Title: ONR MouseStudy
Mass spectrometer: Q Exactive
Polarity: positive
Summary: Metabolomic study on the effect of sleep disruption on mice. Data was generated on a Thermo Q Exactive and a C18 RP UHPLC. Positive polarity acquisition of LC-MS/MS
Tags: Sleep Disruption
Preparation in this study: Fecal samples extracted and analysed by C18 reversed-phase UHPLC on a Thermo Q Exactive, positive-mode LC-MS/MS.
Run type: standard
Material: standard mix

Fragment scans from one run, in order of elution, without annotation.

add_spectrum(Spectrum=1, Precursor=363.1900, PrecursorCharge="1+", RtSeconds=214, peak_list={57.0704: 0.056, 90.9766: 0.055, 149.0234: 0.060, 228.1029: 0.021, 272.0912: 0.688, 273.0947: 0.094, 290.1018: 1.000, 291.1056: 0.217})

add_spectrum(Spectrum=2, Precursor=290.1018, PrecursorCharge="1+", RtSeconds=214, peak_list={70.0658: 0.021, 71.0498: 0.023, 90.9767: 1.000, 130.0153: 0.022, 175.0012: 0.037, 200.1072: 0.058, 220.9343: 0.221, 228.1014: 0.056, 232.7597: 0.026, 237.9093: 0.034, 244.0966: 0.024, 272.0910: 0.553, 273.0936: 0.051, 290.1017: 0.952})

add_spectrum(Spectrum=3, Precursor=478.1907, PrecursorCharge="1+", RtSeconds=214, peak_list={86.9521: 0.066, 188.1062: 0.062, 291.1485: 0.299, 292.1568: 0.922, 293.1620: 0.303, 323.1380: 0.301, 478.1903: 1.000})

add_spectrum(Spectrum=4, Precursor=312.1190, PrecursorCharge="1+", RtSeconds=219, peak_list={84.9601: 0.009, 108.0446: 0.011, 156.0111: 0.020, 156.0768: 0.030, 212.0707: 0.062, 240.1020: 0.149, 241.1049: 0.024, 248.9001: 0.022, 266.0808: 0.114, 266.9109: 0.009, 267.0851: 0.011, 284.0915: 0.312, 285.0944: 0.053, 312.1224: 1.000})

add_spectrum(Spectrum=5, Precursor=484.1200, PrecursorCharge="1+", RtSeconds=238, peak_list={59.0496: 1.000, 69.9946: 0.062, 80.9482: 0.065, 117.0910: 0.270, 233.1186: 0.069, 289.0060: 0.067, 291.1484: 0.302, 292.1557: 0.116, 307.1430: 0.120, 323.1390: 0.834, 324.1439: 0.357, 484.1226: 0.917})

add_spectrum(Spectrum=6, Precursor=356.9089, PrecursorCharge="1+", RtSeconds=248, peak_list={53.9116: 0.030, 80.9483: 0.044, 90.9767: 1.000, 100.0673: 0.035, 100.0924: 0.036, 149.9609: 0.037, 166.8176: 0.037, 220.9348: 0.604, 266.0814: 0.185, 277.9217: 0.037, 284.0921: 0.146, 288.9226: 0.248, 312.0880: 0.128, 330.0987: 0.159})

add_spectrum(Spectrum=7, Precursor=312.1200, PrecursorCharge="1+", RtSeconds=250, peak_list={57.0704: 0.032, 80.9492: 0.024, 156.0113: 0.038, 156.0774: 0.113, 192.9112: 0.047, 210.0908: 0.052, 220.9070: 0.035, 248.9011: 0.184, 266.0810: 1.000, 266.9111: 0.042, 267.0842: 0.207, 284.0923: 0.479, 285.0944: 0.088, 312.1223: 0.126})

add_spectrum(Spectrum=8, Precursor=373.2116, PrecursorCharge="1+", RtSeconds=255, peak_list={74.0968: 1.000, 75.1001: 0.036, 90.9768: 0.039, 268.0967: 0.560, 269.1003: 0.122, 286.1074: 0.205, 287.1098: 0.045, 300.1224: 0.104, 301.1266: 0.030})

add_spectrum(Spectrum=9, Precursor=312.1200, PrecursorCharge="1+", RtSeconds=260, peak_list={84.9597: 0.040, 156.0113: 0.047, 156.0770: 0.095, 192.9113: 0.084, 210.0897: 0.027, 220.9062: 0.047, 230.1394: 0.031, 248.9011: 0.149, 266.0810: 1.000, 266.9107: 0.047, 267.0845: 0.140, 284.0913: 0.625, 285.0947: 0.092, 312.1226: 0.098})

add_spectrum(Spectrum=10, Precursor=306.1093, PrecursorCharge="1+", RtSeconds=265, peak_list={59.0497: 0.045, 80.0051: 0.029, 90.9767: 0.220, 121.1085: 0.029, 240.9091: 0.037, 306.1098: 1.000})

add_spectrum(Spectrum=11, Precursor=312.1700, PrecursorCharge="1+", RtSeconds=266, peak_list={84.9600: 0.040, 156.0116: 0.088, 156.0772: 0.041, 192.9108: 0.040, 210.0920: 0.047, 238.9155: 0.051, 248.9000: 0.175, 266.0811: 0.897, 266.9112: 0.118, 267.0844: 0.216, 267.1127: 1.000, 268.1158: 0.217, 284.0912: 0.507, 285.0940: 0.121})

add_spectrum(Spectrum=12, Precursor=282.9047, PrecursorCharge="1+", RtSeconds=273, peak_list={80.9480: 0.767, 85.0647: 0.383, 86.9788: 0.539, 89.0597: 0.930, 92.1061: 0.470, 95.0854: 0.472, 109.1012: 0.555, 117.0700: 1.000, 143.0852: 0.988, 157.1009: 0.515, 182.9747: 0.491, 197.0105: 0.522, 232.0165: 0.406, 232.9303: 0.590})

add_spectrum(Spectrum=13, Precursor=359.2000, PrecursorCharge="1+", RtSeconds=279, peak_list={268.0966: 1.000, 269.0998: 0.191, 286.1070: 0.352, 287.1102: 0.068, 314.1379: 0.091, 315.1414: 0.022})

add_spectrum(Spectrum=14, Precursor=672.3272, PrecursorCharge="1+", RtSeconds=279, peak_list={268.0965: 1.000, 269.0998: 0.158, 286.1069: 0.172, 287.1101: 0.027, 314.1379: 0.332, 315.1414: 0.064})

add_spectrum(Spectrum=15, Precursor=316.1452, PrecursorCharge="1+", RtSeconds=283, peak_list={268.0966: 0.138, 269.0999: 1.000, 270.1024: 0.158, 286.1070: 0.024, 287.1102: 0.181, 288.1128: 0.029})

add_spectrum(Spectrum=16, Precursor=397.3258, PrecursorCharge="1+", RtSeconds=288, peak_list={64.9779: 0.039, 65.8935: 0.026, 68.0081: 0.024, 80.9482: 0.124, 99.1323: 0.026, 141.0635: 0.026, 186.2311: 0.033, 324.2642: 0.026, 328.6975: 0.032, 356.7406: 0.031, 379.3143: 1.000, 380.3173: 0.367, 397.3241: 0.312})

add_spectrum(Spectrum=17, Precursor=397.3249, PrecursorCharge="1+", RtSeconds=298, peak_list={321.3271: 0.020, 379.3144: 1.000, 380.3165: 0.343, 397.3237: 0.263})

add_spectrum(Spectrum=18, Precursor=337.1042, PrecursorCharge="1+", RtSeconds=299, peak_list={80.9480: 0.008, 337.1041: 1.000})

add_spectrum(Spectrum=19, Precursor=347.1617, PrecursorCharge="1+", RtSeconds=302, peak_list={57.9812: 0.023, 59.9836: 0.026, 80.9481: 0.268, 90.9768: 0.175, 223.7719: 0.028, 347.1611: 1.000})

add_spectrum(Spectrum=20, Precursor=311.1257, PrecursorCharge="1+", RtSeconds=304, peak_list={90.9766: 0.021, 142.9387: 1.000, 156.0111: 0.055, 156.0772: 0.028, 266.0816: 0.030, 311.1257: 0.962})

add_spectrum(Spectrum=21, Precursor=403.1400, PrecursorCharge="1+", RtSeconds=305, peak_list={61.9426: 0.033, 84.9467: 0.040, 110.1302: 0.037, 113.9639: 1.000, 128.9124: 0.040, 129.0701: 0.038, 131.0858: 0.057, 131.9742: 0.354, 211.9313: 0.398, 259.1357: 0.256})

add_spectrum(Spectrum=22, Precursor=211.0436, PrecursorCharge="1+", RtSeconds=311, peak_list={57.0704: 0.026, 59.0608: 0.024, 80.9481: 0.082, 95.0854: 0.025, 98.9843: 0.030, 105.0336: 0.067, 109.1012: 0.032, 150.0663: 0.305, 151.0117: 0.030, 151.0699: 0.100, 151.0869: 0.029, 152.0068: 0.231, 168.0769: 1.000, 169.0811: 0.115})

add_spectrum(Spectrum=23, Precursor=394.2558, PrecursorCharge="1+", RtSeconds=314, peak_list={80.9480: 0.150, 89.0596: 0.095, 93.9234: 0.059, 169.9252: 0.068, 211.0823: 0.064, 249.8467: 0.073, 304.2597: 0.679, 394.2578: 1.000})

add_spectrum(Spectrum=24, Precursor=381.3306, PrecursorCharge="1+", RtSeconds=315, peak_list={64.9781: 0.014, 65.0745: 0.014, 70.0919: 0.016, 90.9767: 0.096, 129.0479: 0.190, 136.8367: 0.015, 145.0427: 0.224, 174.9883: 0.016, 297.9243: 0.019, 363.3186: 0.078, 365.2997: 0.029, 374.0450: 0.018, 381.3299: 1.000})

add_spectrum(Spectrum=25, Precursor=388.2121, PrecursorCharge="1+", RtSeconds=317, peak_list={53.9823: 0.040, 67.9923: 0.047, 89.0599: 0.087, 90.9768: 0.125, 105.0337: 0.216, 161.9875: 0.051, 163.0757: 1.000, 164.0795: 0.086, 212.9570: 0.059, 355.0899: 0.057, 376.0218: 0.064})

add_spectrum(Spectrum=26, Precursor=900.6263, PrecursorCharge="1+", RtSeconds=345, peak_list={59.0497: 0.096, 91.0576: 0.183, 147.1201: 0.205, 197.0102: 0.090, 213.0081: 0.125, 214.9853: 0.309, 229.0014: 0.713, 254.9633: 0.162, 254.9983: 0.092, 267.0903: 0.190, 281.1051: 0.102, 325.0756: 0.102, 433.2980: 1.000, 434.3013: 0.264})

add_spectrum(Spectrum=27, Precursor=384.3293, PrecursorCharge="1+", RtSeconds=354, peak_list={92.0526: 0.109, 115.9643: 0.033, 128.1072: 0.008, 143.9598: 0.013, 148.1400: 0.010, 161.9699: 0.018, 241.9871: 0.009, 384.3293: 1.000})

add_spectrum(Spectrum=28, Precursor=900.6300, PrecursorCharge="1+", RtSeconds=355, peak_list={91.0575: 0.187, 147.1200: 0.202, 197.0115: 0.115, 213.0066: 0.187, 214.9857: 0.144, 229.0017: 0.562, 240.9836: 0.170, 254.9629: 0.076, 254.9990: 0.126, 297.1008: 0.071, 299.0791: 0.072, 433.2989: 1.000, 434.2996: 0.234, 579.3781: 0.068})

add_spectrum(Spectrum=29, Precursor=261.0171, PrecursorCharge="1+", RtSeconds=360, peak_list={65.0609: 0.038, 128.9846: 0.063, 136.0867: 0.039, 148.0871: 0.052, 152.9842: 0.211, 170.9948: 0.282, 176.0005: 0.476, 194.0112: 1.000, 195.0147: 0.042, 201.0770: 0.057, 230.9639: 0.047, 238.0007: 0.370, 239.0056: 0.048, 244.1186: 0.048})

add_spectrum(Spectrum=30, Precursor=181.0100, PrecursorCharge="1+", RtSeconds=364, peak_list={57.9353: 0.040, 98.9613: 0.093, 114.9563: 0.041, 115.9641: 0.027, 116.9719: 1.000, 125.9722: 0.057, 139.0979: 0.033, 139.9879: 0.857, 140.0820: 0.033, 140.9959: 0.176, 141.0659: 0.023, 148.9620: 0.064, 164.0819: 0.084, 171.9777: 0.044})

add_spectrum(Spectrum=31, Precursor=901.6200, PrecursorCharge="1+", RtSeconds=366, peak_list={91.0574: 0.200, 147.1198: 0.207, 197.0112: 0.079, 213.0070: 0.140, 214.9860: 0.295, 229.0014: 0.724, 240.9835: 0.082, 254.9623: 0.185, 254.9992: 0.084, 267.0886: 0.153, 281.1052: 0.128, 325.0782: 0.148, 433.2981: 1.000, 434.3007: 0.361})

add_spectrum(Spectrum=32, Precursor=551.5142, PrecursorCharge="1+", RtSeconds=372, peak_list={109.1491: 0.064, 193.0681: 0.065, 214.9237: 0.058, 260.2198: 0.053, 281.2964: 0.438, 282.2773: 0.781, 283.2820: 0.217, 295.2729: 0.577, 296.2563: 1.000, 297.2614: 0.222, 299.3055: 0.267, 305.8515: 0.053, 313.2852: 0.109, 551.5132: 0.246})

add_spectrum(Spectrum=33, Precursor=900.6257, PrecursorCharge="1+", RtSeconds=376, peak_list={91.0574: 0.124, 147.1199: 0.262, 197.0114: 0.124, 213.0068: 0.179, 214.9855: 0.211, 229.0014: 0.690, 254.9629: 0.071, 267.0894: 0.135, 281.1044: 0.131, 283.0844: 0.117, 325.0768: 0.146, 433.2986: 1.000, 434.3018: 0.269, 579.3751: 0.123})

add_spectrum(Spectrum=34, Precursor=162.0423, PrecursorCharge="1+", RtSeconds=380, peak_list={109.0096: 0.133, 110.0047: 1.000, 114.9562: 0.065, 114.9801: 0.462, 115.9640: 0.064, 118.0150: 0.131, 119.0099: 0.424, 120.0558: 0.049, 121.0161: 0.603, 121.0756: 0.058, 132.9906: 0.639, 139.0268: 0.576, 157.9859: 0.243, 162.0429: 0.669})

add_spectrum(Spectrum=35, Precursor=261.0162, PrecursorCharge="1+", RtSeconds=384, peak_list={152.0005: 0.033, 152.9847: 0.149, 170.9950: 0.234, 176.0003: 0.498, 177.0044: 0.028, 194.0110: 1.000, 195.0145: 0.080, 203.0928: 0.029, 214.9851: 0.029, 217.0278: 0.075, 219.0881: 0.032, 219.9884: 0.055, 238.0011: 0.287, 244.1198: 0.028})

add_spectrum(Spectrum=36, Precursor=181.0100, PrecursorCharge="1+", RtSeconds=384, peak_list={57.9353: 0.039, 98.9612: 0.081, 114.9562: 0.039, 115.9641: 0.026, 116.9719: 1.000, 125.9722: 0.049, 139.0977: 0.025, 139.9878: 0.826, 140.9958: 0.158, 148.9618: 0.062, 164.0819: 0.048, 171.9776: 0.040})

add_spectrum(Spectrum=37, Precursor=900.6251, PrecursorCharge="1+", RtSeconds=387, peak_list={91.0573: 0.182, 147.1201: 0.250, 197.0119: 0.123, 213.0058: 0.197, 214.9858: 0.218, 229.0015: 0.569, 247.0117: 0.116, 254.9630: 0.146, 267.0893: 0.113, 281.1056: 0.112, 283.0831: 0.104, 325.0773: 0.134, 433.2983: 1.000, 434.3015: 0.299})

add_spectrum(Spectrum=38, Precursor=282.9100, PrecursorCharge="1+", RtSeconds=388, peak_list={115.9638: 0.189, 116.9719: 0.414, 133.9745: 0.258, 156.9693: 0.095, 174.9799: 0.207, 176.9808: 0.097, 208.8869: 0.117, 217.9860: 0.256, 219.9871: 0.425, 231.9048: 1.000, 236.8827: 0.338, 241.8855: 0.093, 243.0003: 0.202, 259.8994: 0.810})

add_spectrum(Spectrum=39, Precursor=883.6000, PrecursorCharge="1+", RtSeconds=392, peak_list={91.0572: 0.121, 147.1203: 0.352, 213.0059: 0.095, 214.9860: 0.269, 229.0018: 0.533, 254.9624: 0.146, 254.9967: 0.099, 267.0884: 0.097, 281.1039: 0.091, 283.0844: 0.082, 325.0762: 0.100, 433.2985: 1.000, 434.3008: 0.266, 439.6895: 0.080})

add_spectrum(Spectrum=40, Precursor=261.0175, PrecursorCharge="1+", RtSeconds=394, peak_list={81.0336: 0.032, 107.0605: 0.032, 128.9844: 0.079, 152.0006: 0.072, 152.9847: 0.147, 170.9952: 0.177, 176.0003: 0.483, 177.0039: 0.032, 194.0109: 1.000, 195.0142: 0.076, 202.0964: 0.029, 219.9907: 0.042, 238.0006: 0.313, 239.0040: 0.035})

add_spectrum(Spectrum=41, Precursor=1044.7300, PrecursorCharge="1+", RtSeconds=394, peak_list={77.0421: 0.085, 91.0576: 0.514, 105.0731: 0.269, 133.1041: 0.121, 147.1196: 0.851, 213.0073: 0.103, 214.9852: 0.166, 217.1975: 0.165, 229.0004: 0.605, 267.0883: 0.110, 433.2977: 1.000, 434.3028: 0.154, 509.2896: 0.087, 1010.2676: 0.092})

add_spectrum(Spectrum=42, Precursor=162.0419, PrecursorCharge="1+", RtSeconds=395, peak_list={109.0094: 0.053, 110.0047: 1.000, 111.0024: 0.083, 114.9566: 0.093, 114.9800: 0.347, 119.0101: 0.509, 121.0159: 0.555, 122.0716: 0.107, 122.0840: 0.080, 132.9906: 0.744, 134.9865: 0.110, 139.0267: 0.639, 157.9862: 0.302, 162.0428: 0.622})

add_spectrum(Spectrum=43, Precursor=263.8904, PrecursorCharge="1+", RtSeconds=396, peak_list={125.9240: 0.049, 130.9795: 0.078, 136.9825: 0.056, 140.9595: 0.067, 154.9799: 0.231, 158.9714: 0.067, 172.9902: 0.249, 177.9960: 0.339, 196.0064: 1.000, 198.0041: 0.221, 214.0146: 0.065, 239.9958: 0.216})

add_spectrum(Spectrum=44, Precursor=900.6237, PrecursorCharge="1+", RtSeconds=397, peak_list={91.0573: 0.175, 147.1202: 0.234, 213.0060: 0.222, 214.9853: 0.192, 229.0017: 0.750, 240.9832: 0.123, 247.0123: 0.148, 254.9624: 0.135, 254.9980: 0.117, 267.0891: 0.166, 283.0844: 0.154, 325.0777: 0.137, 433.2978: 1.000, 434.3002: 0.353})

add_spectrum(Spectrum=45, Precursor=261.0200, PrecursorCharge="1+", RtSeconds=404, peak_list={128.9845: 0.083, 152.0006: 0.064, 152.9846: 0.130, 156.9794: 0.060, 170.9951: 0.207, 176.0004: 0.423, 177.0042: 0.058, 178.9870: 0.028, 194.0110: 1.000, 195.0138: 0.084, 201.0770: 0.030, 217.0281: 0.051, 219.9901: 0.033, 238.0008: 0.323})

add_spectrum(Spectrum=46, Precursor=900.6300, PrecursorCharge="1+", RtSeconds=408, peak_list={91.0574: 0.152, 147.1199: 0.240, 213.0071: 0.128, 214.9855: 0.220, 229.0014: 0.528, 247.0122: 0.126, 254.9630: 0.124, 254.9994: 0.116, 267.0892: 0.139, 281.1058: 0.136, 325.0782: 0.143, 433.2983: 1.000, 434.3008: 0.277, 579.3733: 0.096})

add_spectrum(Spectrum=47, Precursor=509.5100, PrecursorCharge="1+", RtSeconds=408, peak_list={71.0863: 0.020, 115.9646: 0.025, 226.2169: 0.025, 253.2637: 0.273, 254.2477: 1.000, 255.2512: 0.141, 271.2744: 0.270, 272.2771: 0.036, 281.2946: 0.331, 282.2780: 0.956, 282.3041: 0.038, 283.2817: 0.253, 299.3051: 0.221, 509.5058: 0.105})

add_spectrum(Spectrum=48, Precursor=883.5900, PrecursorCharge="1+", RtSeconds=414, peak_list={91.0573: 0.089, 147.1197: 0.237, 197.0109: 0.132, 213.0068: 0.111, 214.9859: 0.136, 229.0015: 0.676, 240.9846: 0.083, 247.0111: 0.072, 267.0887: 0.073, 325.0782: 0.095, 339.0945: 0.087, 409.1714: 0.120, 433.2973: 1.000, 434.3015: 0.256})

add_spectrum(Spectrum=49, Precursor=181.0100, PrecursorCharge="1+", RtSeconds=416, peak_list={57.9353: 0.044, 98.9612: 0.093, 114.9563: 0.042, 115.9641: 0.025, 116.9719: 1.000, 125.9723: 0.060, 132.9668: 0.023, 139.0978: 0.024, 139.9879: 0.807, 140.0817: 0.022, 140.9958: 0.171, 148.9618: 0.059, 164.0819: 0.061, 171.9777: 0.042})

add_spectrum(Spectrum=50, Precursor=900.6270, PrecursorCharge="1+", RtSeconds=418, peak_list={91.0574: 0.132, 147.1199: 0.253, 213.0065: 0.155, 214.9855: 0.248, 229.0016: 0.617, 240.9840: 0.090, 247.0117: 0.093, 254.9625: 0.146, 267.0893: 0.130, 297.1004: 0.092, 325.0771: 0.133, 409.1724: 0.113, 433.2982: 1.000, 434.3015: 0.294})

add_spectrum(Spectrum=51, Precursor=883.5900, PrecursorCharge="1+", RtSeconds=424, peak_list={91.0574: 0.117, 147.1201: 0.306, 197.0115: 0.109, 214.9862: 0.135, 229.0015: 0.719, 240.9853: 0.088, 254.9627: 0.144, 254.9995: 0.155, 267.0901: 0.119, 281.1052: 0.167, 297.0999: 0.083, 433.2986: 1.000, 434.3003: 0.353, 550.9355: 0.080})

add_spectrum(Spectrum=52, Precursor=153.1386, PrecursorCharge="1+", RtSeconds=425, peak_list={88.0043: 1.000, 89.0020: 0.562, 97.0095: 0.363, 98.0072: 0.214, 100.0142: 0.212, 101.0111: 0.152, 110.0712: 0.109, 111.0201: 0.153, 112.0179: 0.090, 115.9640: 0.179, 117.9594: 0.094, 133.9746: 0.100, 138.9799: 0.087, 153.1386: 0.472})

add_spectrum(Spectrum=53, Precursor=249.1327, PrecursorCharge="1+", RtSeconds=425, peak_list={124.0869: 1.000, 125.0708: 0.145, 125.0907: 0.053, 148.0871: 0.195, 149.0708: 0.053, 150.0664: 0.133, 162.0426: 0.176, 165.1135: 0.136, 166.0975: 0.178, 190.0971: 0.237, 191.0814: 0.163, 207.1242: 0.396, 208.1080: 0.194, 249.1342: 0.274})

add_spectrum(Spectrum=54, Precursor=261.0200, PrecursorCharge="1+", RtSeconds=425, peak_list={128.9843: 0.046, 152.0008: 0.025, 152.9845: 0.153, 156.9794: 0.048, 170.9952: 0.240, 176.0005: 0.366, 177.0033: 0.035, 178.9877: 0.028, 184.9747: 0.033, 194.0110: 1.000, 195.0144: 0.106, 201.0780: 0.037, 214.9845: 0.033, 238.0009: 0.312})

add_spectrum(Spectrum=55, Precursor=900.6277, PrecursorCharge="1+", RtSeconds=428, peak_list={91.0574: 0.182, 91.9257: 0.135, 147.1200: 0.201, 213.0069: 0.149, 214.9864: 0.234, 229.0020: 0.613, 247.0118: 0.135, 254.9630: 0.132, 254.9994: 0.126, 267.0898: 0.158, 281.1046: 0.111, 325.0782: 0.158, 433.2985: 1.000, 434.3016: 0.303})

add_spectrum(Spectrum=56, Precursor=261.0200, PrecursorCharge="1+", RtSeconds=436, peak_list={58.0656: 0.161, 74.0510: 0.043, 90.9768: 0.171, 91.9254: 0.055, 107.0859: 0.046, 107.9668: 0.054, 128.9842: 0.051, 152.9846: 0.060, 170.9947: 0.085, 176.0005: 0.389, 194.0111: 1.000, 195.0149: 0.092, 238.0007: 0.310, 239.0032: 0.046})

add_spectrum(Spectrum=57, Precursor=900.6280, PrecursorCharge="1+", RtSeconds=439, peak_list={91.0574: 0.089, 91.9281: 0.071, 147.1207: 0.079, 213.0065: 0.209, 214.9855: 0.111, 229.0020: 0.495, 247.0120: 0.073, 254.9607: 0.079, 281.1048: 0.075, 339.0915: 0.082, 409.1716: 0.089, 433.2986: 1.000, 434.3011: 0.304, 786.2575: 0.065})

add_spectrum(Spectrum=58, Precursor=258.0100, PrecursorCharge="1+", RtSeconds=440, peak_list={80.9479: 0.030, 87.9770: 1.000, 90.9765: 0.074, 104.0083: 0.791, 105.0034: 0.103, 107.0606: 0.023, 147.0138: 0.201, 148.0090: 0.025, 190.0199: 0.256})

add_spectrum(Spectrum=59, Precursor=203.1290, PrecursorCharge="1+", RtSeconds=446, peak_list={90.9766: 0.178, 114.9564: 0.159, 121.0760: 0.153, 122.0711: 0.201, 146.0714: 0.138, 161.0692: 0.111, 161.1076: 0.114, 162.1025: 0.411, 163.0858: 0.103, 163.0982: 0.186, 176.1186: 0.109, 186.1026: 0.238, 187.0977: 0.332, 203.1318: 1.000})

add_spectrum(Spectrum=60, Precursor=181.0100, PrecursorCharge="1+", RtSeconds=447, peak_list={57.9353: 0.031, 98.9613: 0.089, 114.9563: 0.040, 116.9719: 1.000, 125.9723: 0.050, 138.1025: 0.076, 139.0978: 0.044, 139.9879: 0.840, 140.0817: 0.071, 140.9958: 0.171, 141.0661: 0.033, 148.9619: 0.056, 164.0819: 0.043, 171.9777: 0.043})

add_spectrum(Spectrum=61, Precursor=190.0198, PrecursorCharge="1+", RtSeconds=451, peak_list={87.9771: 0.711, 104.0083: 1.000, 105.0036: 0.225, 107.0604: 0.134, 118.9493: 0.161, 119.9574: 0.112, 120.9488: 0.072, 120.9649: 0.128, 121.9731: 0.115, 125.0709: 0.103, 136.9598: 0.114, 148.0868: 0.155, 149.0824: 0.093, 172.0870: 0.130})

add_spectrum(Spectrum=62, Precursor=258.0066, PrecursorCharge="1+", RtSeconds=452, peak_list={80.9478: 0.078, 87.9771: 1.000, 90.9768: 0.062, 104.0083: 0.731, 105.0037: 0.084, 147.0144: 0.142, 148.0093: 0.032, 155.9641: 0.053, 190.0198: 0.207})

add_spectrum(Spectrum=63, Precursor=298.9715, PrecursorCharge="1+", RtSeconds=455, peak_list={80.9479: 0.021, 87.9770: 0.145, 89.0598: 0.075, 90.9766: 0.354, 104.0084: 0.085, 133.0864: 0.026, 162.9978: 1.000, 184.8891: 0.124, 190.0198: 0.053, 230.9855: 0.057})

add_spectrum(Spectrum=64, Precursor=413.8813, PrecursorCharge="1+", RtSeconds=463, peak_list={64.9778: 0.026, 73.0284: 0.021, 90.9767: 1.000, 124.0871: 0.072, 158.9640: 0.296, 165.1133: 0.023, 207.1231: 0.032, 226.9515: 0.110, 277.9096: 0.095, 292.0604: 0.022, 317.0576: 0.122, 333.0889: 0.031, 344.7987: 0.025, 374.1155: 0.108})

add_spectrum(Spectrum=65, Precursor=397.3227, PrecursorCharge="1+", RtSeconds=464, peak_list={80.9478: 0.022, 321.3264: 0.037, 379.3140: 1.000, 380.3164: 0.319, 397.3244: 0.447})
